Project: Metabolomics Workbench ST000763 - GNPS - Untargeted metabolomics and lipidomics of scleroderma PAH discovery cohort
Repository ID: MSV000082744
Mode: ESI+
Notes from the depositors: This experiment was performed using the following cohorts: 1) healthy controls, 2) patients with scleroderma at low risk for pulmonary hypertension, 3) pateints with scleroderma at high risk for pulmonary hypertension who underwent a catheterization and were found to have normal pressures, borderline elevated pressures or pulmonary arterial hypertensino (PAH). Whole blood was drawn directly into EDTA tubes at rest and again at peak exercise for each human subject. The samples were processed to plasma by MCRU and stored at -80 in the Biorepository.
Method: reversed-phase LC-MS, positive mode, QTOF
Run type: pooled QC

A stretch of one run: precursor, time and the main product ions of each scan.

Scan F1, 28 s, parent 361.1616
(98.9726,1%);(104.9924,1%);(120.9692,3%);(136.9791,3%);(163.0713,1%);(163.1153,1%);(169.0944,1%);(218.9474,1%);(218.9860,1%);(240.9855,8%);(262.9794,2%);(263.1057,1%);(278.9521,24%);(279.0435,5%);(301.0342,1%);(301.1175,1%);(328.9402,1%);(361.1623,100%)

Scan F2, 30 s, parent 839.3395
(425.1358,47%);(453.1667,100%);(839.3392,14%)

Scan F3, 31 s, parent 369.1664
(77.0401,3%);(81.0376,1%);(92.0549,1%);(103.0531,5%);(105.0697,32%);(116.0610,6%);(278.9998,4%);(287.1204,14%);(308.9529,11%);(309.1093,14%);(351.2917,5%);(369.1662,100%)

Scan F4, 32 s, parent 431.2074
(105.0687,5%);(117.0744,4%);(119.0876,9%);(129.0515,6%);(133.0647,100%);(135.0816,6%);(151.0728,4%);(279.1234,27%);(297.1335,83%);(329.1587,4%);(343.1703,4%);(371.0817,3%);(413.1992,5%);(414.1781,5%);(415.1911,4%);(415.2156,15%)

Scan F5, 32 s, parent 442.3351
(89.0590,21%);(117.0973,2%);(133.0854,5%);(143.1485,5%);(327.1977,15%);(327.2813,8%);(407.2717,2%);(425.3130,60%);(425.3398,4%);(442.3316,100%)

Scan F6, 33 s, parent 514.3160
(55.0566,1%);(83.0869,4%);(100.1132,34%);(119.0861,18%);(135.0807,4%);(281.1373,3%);(295.1169,1%);(397.2044,1%);(415.2114,30%);(512.6790,2%);(514.3158,100%)

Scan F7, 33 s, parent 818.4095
(119.0858,12%);(135.0806,3%);(267.1217,2%);(281.1380,6%);(387.1802,28%);(404.2074,14%);(415.2113,100%);(432.2383,44%);(818.4100,20%)

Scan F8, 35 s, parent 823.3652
(409.1619,25%);(437.1933,100%);(823.3644,24%)

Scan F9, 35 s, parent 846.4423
(119.0854,15%);(135.0804,6%);(281.1382,14%);(295.1173,5%);(397.2008,5%);(415.2097,100%);(432.2363,49%);(846.4385,18%)

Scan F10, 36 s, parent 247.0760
(65.0439,9%);(79.0536,5%);(91.0567,100%);(105.0743,8%);(107.0891,8%);(108.0574,3%);(119.0868,9%);(133.0630,17%);(133.0700,5%);(135.0818,5%);(155.0161,35%);(229.1660,12%)

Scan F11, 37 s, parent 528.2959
(114.0942,12%);(119.0863,29%);(133.0877,4%);(135.0798,8%);(169.9749,4%);(206.0160,7%);(232.0274,4%);(260.0100,15%);(274.0372,6%);(304.0462,4%);(327.1978,17%);(334.0637,16%);(394.0816,17%);(415.2080,48%);(468.1346,63%);(511.3733,7%);(511.3908,4%);(528.2921,100%)

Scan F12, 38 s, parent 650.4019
(119.0849,6%);(135.0789,2%);(219.1751,53%);(235.1818,4%);(236.1117,2%);(236.1390,7%);(236.1827,3%);(295.1082,2%);(415.2124,27%);(432.2303,5%);(437.1957,11%);(438.2142,1%);(453.1594,3%);(454.1713,2%);(650.4070,100%)

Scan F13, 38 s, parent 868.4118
(453.1664,100%);(454.1707,96%)

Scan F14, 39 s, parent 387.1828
(69.0353,1%);(77.0402,2%);(79.0569,1%);(83.0521,1%);(93.0730,1%);(105.0707,32%);(121.0636,8%);(129.0543,2%);(147.0660,2%);(175.0150,18%);(227.0432,2%);(231.0794,3%);(267.1209,3%);(275.0666,5%);(281.0988,1%);(331.1301,52%);(369.1865,1%);(387.1873,100%)

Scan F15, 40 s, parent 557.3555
(143.1176,15%);(143.1537,100%);(229.0535,2%);(363.1249,3%);(437.1937,3%);(497.2013,15%)

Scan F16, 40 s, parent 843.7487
(119.0843,38%);(282.1381,4%);(415.2107,48%);(415.2257,16%);(416.2115,81%);(428.2337,5%);(428.3147,16%);(429.3469,58%);(432.2516,100%);(433.2386,37%);(433.2692,5%);(437.1918,82%);(453.1585,5%);(457.1844,16%)

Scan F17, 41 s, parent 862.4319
(119.0839,10%);(133.0656,4%);(135.0794,3%);(279.1241,2%);(281.1383,5%);(297.1326,20%);(413.2020,3%);(415.2097,100%);(416.2199,4%);(417.2173,4%);(429.2255,4%);(430.2289,5%);(431.2065,30%);(432.2380,35%);(447.2592,6%);(448.2351,16%);(862.4333,33%)

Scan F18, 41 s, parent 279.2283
(67.0563,3%);(81.0723,3%);(95.0903,4%);(98.9762,100%);(111.0427,2%);(133.0653,4%);(149.0245,36%);(158.9962,56%);(159.0334,55%);(173.0473,2%);(201.0456,23%);(205.0874,5%);(219.0168,8%);(219.0555,25%);(219.0922,12%);(261.2207,3%);(279.2302,19%)

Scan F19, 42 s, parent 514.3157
(55.0574,1%);(83.0868,4%);(100.1132,37%);(119.0862,18%);(135.0805,4%);(281.1377,3%);(295.1181,1%);(415.2122,34%);(454.1617,2%);(512.6785,1%);(514.3150,100%)

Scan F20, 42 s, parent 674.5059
(133.0849,5%);(177.0653,2%);(195.1218,2%);(239.1524,2%);(259.2147,3%);(260.1626,3%);(260.1922,3%);(283.1723,7%);(415.2163,9%);(415.2514,3%);(419.3317,2%);(437.1901,20%);(437.2114,2%);(438.1997,7%);(459.2710,9%);(614.1533,5%);(657.4854,19%);(674.5012,100%)

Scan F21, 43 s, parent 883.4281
(437.1922,60%);(453.1649,9%);(455.1711,3%);(467.1850,2%);(468.1304,2%);(468.1852,3%);(469.2151,100%);(883.4164,36%)

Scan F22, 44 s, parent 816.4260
(119.0854,23%);(135.0805,5%);(171.1157,5%);(217.1165,4%);(251.1317,3%);(281.1454,4%);(339.1935,6%);(367.1932,9%);(385.2021,72%);(387.1902,8%);(402.1750,3%);(402.2275,52%);(415.2108,100%);(416.2111,7%);(432.2366,28%);(437.1987,9%);(438.1921,5%);(816.4229,18%)

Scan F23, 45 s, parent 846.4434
(119.0860,11%);(135.0807,4%);(281.1385,10%);(295.1177,3%);(397.2007,3%);(415.2097,100%);(432.2365,27%);(846.4382,12%)

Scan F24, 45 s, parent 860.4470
(119.0860,9%);(133.1031,5%);(281.1386,3%);(295.1237,2%);(295.1557,4%);(415.2106,25%);(429.2255,100%);(432.2339,9%);(437.1940,4%);(445.2417,3%);(446.2519,44%);(474.2688,3%);(726.3124,5%);(860.4446,24%)

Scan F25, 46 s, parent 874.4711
(119.0859,7%);(281.1386,4%);(415.2095,54%);(432.2404,3%);(443.2061,19%);(443.2451,2%);(459.1753,4%);(460.1760,4%);(460.2678,100%);(874.4609,8%)

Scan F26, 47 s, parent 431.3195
(111.0450,5%);(119.0842,9%);(133.0649,43%);(134.0677,18%);(151.0721,6%);(263.1269,16%);(264.1303,19%);(269.1925,5%);(279.1219,23%);(280.1263,27%);(297.1307,8%);(367.2990,9%);(395.2932,23%);(396.1883,11%);(413.3022,14%);(414.1979,47%);(415.2126,26%);(431.3144,100%)

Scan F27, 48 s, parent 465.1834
(165.0340,5%);(175.0149,4%);(298.1279,10%);(331.1332,4%);(354.1917,14%);(377.0796,7%);(387.1920,10%);(387.3448,5%);(392.1512,10%);(401.3308,4%);(405.2328,8%);(411.3182,5%);(429.3433,10%);(433.1613,10%);(447.2019,4%);(447.3458,10%);(447.3678,10%);(448.2061,100%)

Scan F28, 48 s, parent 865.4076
(437.1935,19%);(451.1494,7%);(451.2083,100%);(453.1653,13%);(865.4076,29%)

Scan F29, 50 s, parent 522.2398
(260.9902,6%);(337.0258,14%);(393.0880,41%);(437.1943,5%);(449.1494,100%);(505.2107,9%);(522.2373,18%)

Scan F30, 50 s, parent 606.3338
(100.1131,5%);(331.1317,2%);(377.0881,1%);(387.1935,3%);(395.0984,4%);(433.1534,3%);(451.1642,48%);(550.2692,19%);(604.4073,2%);(606.3312,100%)

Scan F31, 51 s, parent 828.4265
(119.0857,14%);(135.0815,2%);(247.1339,2%);(263.1276,17%);(397.2003,93%);(414.2269,100%);(415.2122,26%);(432.2408,10%);(460.2708,16%);(828.4303,24%)

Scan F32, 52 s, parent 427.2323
(59.0638,25%);(119.0813,7%);(119.0884,7%);(133.0634,1%);(159.0833,2%);(283.1805,3%);(344.9840,3%);(363.3298,2%);(391.3255,6%);(392.3215,4%);(427.2354,100%)

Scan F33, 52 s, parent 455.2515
(59.0630,27%);(59.0835,1%);(119.0861,1%);(335.1897,2%);(395.1978,1%);(420.3341,3%);(438.3646,1%);(455.2539,100%)

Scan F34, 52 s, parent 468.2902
(83.0874,4%);(100.1133,18%);(175.0145,4%);(184.0750,42%);(321.0255,4%);(331.1196,4%);(331.1360,9%);(339.0360,8%);(377.0891,4%);(377.0981,4%);(387.1904,7%);(395.1011,24%);(415.3199,5%);(433.1505,5%);(451.1277,4%);(451.1624,92%);(451.3658,4%);(468.2940,100%)

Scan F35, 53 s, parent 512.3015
(100.1128,22%);(279.1230,5%);(283.1749,7%);(327.2066,4%);(332.1385,7%);(379.0957,3%);(396.1028,13%);(413.1999,6%);(435.1537,3%);(452.1548,3%);(452.1788,14%);(453.1635,19%);(477.3516,6%);(477.3736,6%);(495.2136,30%);(495.3807,5%);(495.4008,5%);(512.2985,100%)

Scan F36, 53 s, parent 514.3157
(55.0578,1%);(83.0871,3%);(100.1135,37%);(119.0862,14%);(135.0804,3%);(281.1379,3%);(415.2119,28%);(454.1605,1%);(512.6819,1%);(514.3162,100%)

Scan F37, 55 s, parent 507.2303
(111.0967,3%);(165.0294,3%);(331.1288,10%);(339.2493,6%);(373.2156,3%);(377.0843,5%);(387.1974,11%);(393.0684,3%);(395.1017,20%);(433.1578,9%);(451.1630,100%);(490.2358,3%);(507.2265,13%)

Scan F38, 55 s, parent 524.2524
(175.0168,2%);(331.1315,15%);(339.0388,2%);(377.0927,7%);(387.1944,9%);(395.1017,24%);(433.1541,9%);(451.1648,100%);(507.2268,7%);(524.2551,15%)

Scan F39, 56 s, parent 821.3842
(407.1825,100%);(437.1931,95%);(453.1680,3%);(821.3844,43%)

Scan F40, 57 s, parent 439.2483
(111.0433,4%);(119.0859,100%);(129.0565,3%);(133.0642,18%);(135.0782,2%);(214.9501,4%);(229.1197,2%);(261.1134,65%);(263.1245,9%);(304.1222,4%);(305.1357,4%);(305.1691,6%);(318.9985,7%);(379.0599,3%);(379.2110,3%);(421.3243,2%);(422.3099,3%);(439.2461,85%)

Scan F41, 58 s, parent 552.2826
(147.0223,2%);(331.1330,18%);(377.0849,5%);(379.2825,3%);(387.1958,9%);(395.1054,28%);(433.1594,11%);(451.1656,100%);(496.2227,8%);(499.3935,3%);(507.2386,2%);(517.3909,7%);(535.2751,2%);(535.4012,9%);(552.2866,96%)

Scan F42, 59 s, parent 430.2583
(88.1133,7%);(100.1115,2%);(105.0712,5%);(119.0869,7%);(120.0878,3%);(133.0644,97%);(235.1306,2%);(251.1289,83%);(263.1279,3%);(279.1212,12%);(357.1285,3%);(367.1872,4%);(385.1996,16%);(395.1905,2%);(413.1963,24%);(430.2597,100%)

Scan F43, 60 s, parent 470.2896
(74.0994,30%);(88.0783,16%);(88.1117,35%);(100.1140,25%);(133.0656,14%);(184.0720,38%);(185.0771,16%);(186.0774,41%);(291.2579,14%);(319.1527,22%);(371.3205,20%);(389.3363,75%);(399.3314,24%);(417.3395,42%);(435.3520,87%);(452.3064,16%);(453.2163,17%);(453.3557,100%)

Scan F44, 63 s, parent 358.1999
(91.0575,4%);(98.9757,4%);(119.0848,5%);(149.0215,18%);(165.0688,3%);(205.0853,10%);(239.0651,3%);(239.1305,3%);(247.0591,7%);(256.9630,37%);(265.0603,5%);(277.1955,3%);(313.1404,26%);(323.2924,4%);(341.0941,100%);(341.1653,4%);(341.2344,3%);(358.2022,80%)

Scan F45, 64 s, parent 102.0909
(58.0676,6%);(60.0474,100%);(60.0852,14%);(74.0966,3%);(102.0933,86%)

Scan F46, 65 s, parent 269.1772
(80.9749,5%);(82.9799,5%);(98.9852,93%);(99.9904,7%);(100.9890,100%);(155.0452,7%);(156.0486,10%);(157.0515,21%);(212.1165,11%);(213.1136,24%);(227.1180,2%);(251.1698,2%);(269.1763,52%)

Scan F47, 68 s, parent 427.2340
(59.0630,39%);(100.1100,18%);(107.0880,2%);(119.0849,47%);(133.0643,16%);(134.0652,12%);(136.9299,5%);(159.1150,9%);(262.9810,7%);(292.1531,12%);(311.0811,16%);(367.1470,13%);(371.1700,17%);(395.1844,22%);(427.2357,100%)

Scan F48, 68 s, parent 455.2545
(59.0627,59%);(119.0840,3%);(391.3638,2%);(395.2209,2%);(455.2547,100%)

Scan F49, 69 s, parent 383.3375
(59.0628,24%);(105.0748,3%);(119.0855,3%);(133.0637,23%);(136.9288,2%);(144.0961,2%);(157.0986,3%);(159.0833,2%);(159.1095,2%);(228.1927,6%);(231.1010,11%);(233.1102,3%);(233.1334,3%);(249.1139,16%);(301.1407,7%);(325.2830,13%);(365.3016,6%);(383.3344,100%)

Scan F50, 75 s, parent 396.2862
(83.0870,12%);(84.0885,4%);(89.0593,5%);(100.1127,100%);(313.1560,5%);(379.3028,33%);(396.2892,98%)

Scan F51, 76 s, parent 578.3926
(184.0729,14%);(502.3289,7%);(520.3398,100%);(578.3926,14%)

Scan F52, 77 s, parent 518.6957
(88.1158,22%);(104.1063,16%);(109.1041,22%);(184.0686,78%);(225.1628,16%);(455.2000,100%);(456.1862,11%);(483.3064,46%);(483.3390,34%);(483.4150,57%);(500.3980,70%)

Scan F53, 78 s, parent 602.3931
(104.1074,2%);(184.0731,12%);(526.3312,7%);(544.3401,100%);(602.3937,12%)

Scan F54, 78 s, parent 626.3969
(104.1077,4%);(184.0725,9%);(461.2055,4%);(503.1864,2%);(568.3400,100%);(591.4518,3%);(609.4689,3%);(626.3887,18%)

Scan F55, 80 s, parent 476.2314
(243.0076,2%);(375.1120,4%);(419.0916,10%);(419.1085,2%);(431.1737,100%);(435.1096,9%);(435.1235,22%);(476.2291,45%)

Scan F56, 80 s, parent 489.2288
(59.0631,28%);(59.0841,2%);(119.0896,3%);(133.0718,3%);(223.0413,4%);(233.1154,1%);(249.1144,6%);(250.1110,6%);(263.0967,3%);(431.1647,4%);(453.3832,11%);(472.2772,11%);(489.2274,100%)

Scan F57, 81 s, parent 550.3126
(104.1088,14%);(119.0847,51%);(146.9817,6%);(161.0137,9%);(184.0758,21%);(185.0780,12%);(265.1129,6%);(311.2566,6%);(319.1969,6%);(399.1806,14%);(449.1451,21%);(451.1905,5%);(477.2217,21%);(491.2755,98%);(507.2514,10%);(533.2543,100%);(533.2874,48%);(542.3160,11%)

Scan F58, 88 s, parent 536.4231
(279.2370,5%);(281.0522,8%);(297.2251,4%);(367.2595,6%);(369.2747,6%);(383.2900,5%);(403.3526,6%);(405.3012,12%);(447.3705,8%);(465.3699,16%);(476.1671,7%);(477.2196,30%);(478.1850,7%);(483.3822,22%);(491.2284,6%);(501.3936,100%);(519.2327,8%);(519.4050,72%)

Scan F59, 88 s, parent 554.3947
(184.0731,34%);(478.3301,5%);(496.3400,100%);(554.3939,16%)

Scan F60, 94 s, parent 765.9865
(104.1081,2%);(459.2482,28%);(518.3218,100%);(765.9849,23%)
